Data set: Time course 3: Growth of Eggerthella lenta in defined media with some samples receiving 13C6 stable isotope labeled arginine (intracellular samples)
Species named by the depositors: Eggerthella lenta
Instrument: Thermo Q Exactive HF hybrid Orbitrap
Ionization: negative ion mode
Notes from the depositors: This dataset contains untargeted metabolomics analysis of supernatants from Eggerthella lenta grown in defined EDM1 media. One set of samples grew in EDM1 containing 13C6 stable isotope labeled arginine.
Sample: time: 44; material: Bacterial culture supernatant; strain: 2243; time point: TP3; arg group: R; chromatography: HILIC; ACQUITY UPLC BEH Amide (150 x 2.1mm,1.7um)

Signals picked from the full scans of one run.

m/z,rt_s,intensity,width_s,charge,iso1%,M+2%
163.929,62,1.2e5,2,-,-,-
269.907,62,8.8e4,1,-,-,-
259.878,62,7.5e4,1,-,-,-
189.921,62,7.1e4,2,-,-,-
249.849,62,5.4e4,2,-,-,-
172.958,62,5.0e4,4,-,-,-
175.929,62,4.5e4,2,-,-,-
142.943,62,2.5e4,2,-,-,-
299.260,63,1.9e5,3,1,21,-
290.854,63,1.7e5,2,-,-,-
242.888,63,1.6e5,2,-,-,-
224.909,63,1.5e5,5,-,-,-
286.052,63,1.3e5,2,-,-,-
348.860,63,1.3e5,4,-,-,-
240.911,63,1.3e5,4,1,21,-
174.926,63,1.1e5,5,-,-,-
249.150,63,9.9e4,3,-,-,-
188.941,63,9.5e4,6,-,-,-
239.093,63,9.2e4,2,-,-,-
242.029,63,8.3e4,2,-,-,-
207.931,63,7.6e4,5,-,-,-
321.872,63,7.6e4,2,-,-,-
118.924,63,7.5e4,5,-,-,-
202.929,63,7.1e4,5,-,-,-
334.864,63,6.8e4,3,-,-,-
272.038,63,6.3e4,2,-,-,-
152.035,63,5.9e4,4,-,-,-
157.931,63,5.8e4,4,-,-,-
204.932,63,5.6e4,4,-,-,-
186.934,63,5.3e4,6,-,-,-
351.868,63,5.3e4,4,-,-,-
185.948,63,5.0e4,6,-,-,-
171.932,63,4.7e4,6,-,-,-
360.881,63,4.3e4,18,-,-,-
335.862,63,3.6e4,5,-,-,-
175.925,63,3.2e4,5,-,-,-
246.864,63,3.1e4,4,-,-,-
246.928,63,2.9e4,4,-,-,-
234.856,63,2.8e4,4,-,-,-
493.820,63,2.7e4,4,-,-,-
218.964,63,2.7e4,4,-,-,-
441.110,63,2.7e4,4,-,-,-
368.858,63,2.5e4,4,-,-,-
353.849,63,2.4e4,4,-,-,-
205.923,63,2.3e4,2,-,-,-
180.919,63,1.9e4,4,-,-,-
173.884,63,1.4e4,2,-,-,-
215.869,63,1.7e5,4,-,-,-
321.211,63,1.3e5,3,-,-,-
168.989,63,1.0e5,3,-,-,-
217.866,63,9.7e4,4,-,-,-
390.871,63,8.2e4,5,-,-,-
230.967,63,7.6e4,5,-,-,-
90.987,63,5.6e4,10,-,-,-
365.850,63,5.5e4,4,-,-,-
119.908,63,5.0e4,8,-,-,-
297.171,63,4.9e4,3,-,-,-
165.895,63,4.8e4,5,-,-,-
414.323,63,4.5e4,2,-,-,-
258.081,63,3.9e4,22,-,-,-
87.925,63,3.8e4,7,-,-,-
213.150,63,3.5e4,2,-,-,-
108.936,63,3.2e4,22,-,-,-
118.030,63,3.2e4,13,-,-,-
84.991,63,2.9e4,2,-,-,-
136.910,63,2.7e4,3,-,-,-
189.941,63,2.1e4,3,-,-,-
253.145,64,2.0e5,2,-,-,-
121.030,64,1.7e5,3,-,-,-
163.898,64,1.2e5,5,-,-,-
271.228,64,1.1e5,3,1,17,-
313.239,64,5.0e4,4,-,-,-
249.922,64,4.3e4,4,-,-,-
209.155,64,3.9e4,2,-,-,-
128.072,64,3.8e4,20,-,-,-
366.858,64,3.4e4,3,-,-,-
199.134,64,3.3e4,2,-,-,-
194.906,64,2.3e4,4,-,-,-
134.865,64,1.6e5,4,-,-,-
129.056,64,9.7e4,3,-,-,-
127.040,64,8.3e4,3,-,-,-
298.943,64,7.6e4,5,-,-,-
185.082,64,6.6e4,4,-,-,-
386.842,64,2.9e4,3,-,-,-
141.002,64,2.9e4,14,-,-,-
263.890,64,2.9e4,3,-,-,-
212.885,64,2.6e4,3,-,-,-
218.877,64,2.6e4,3,-,-,-
378.157,64,1.9e4,3,-,-,-
213.884,64,1.9e4,3,-,-,-
187.861,65,1.8e5,3,-,-,-
372.167,65,1.2e5,3,-,-,-
136.863,65,6.9e4,4,-,-,-
96.960,65,5.9e4,5,-,-,-
195.906,65,4.8e4,4,-,-,-
221.875,65,4.3e4,3,-,-,-
205.840,65,3.7e4,13,-,-,-
231.871,65,2.6e4,5,-,-,-
141.031,65,2.5e4,4,-,-,-
221.903,65,2.4e4,4,-,-,-
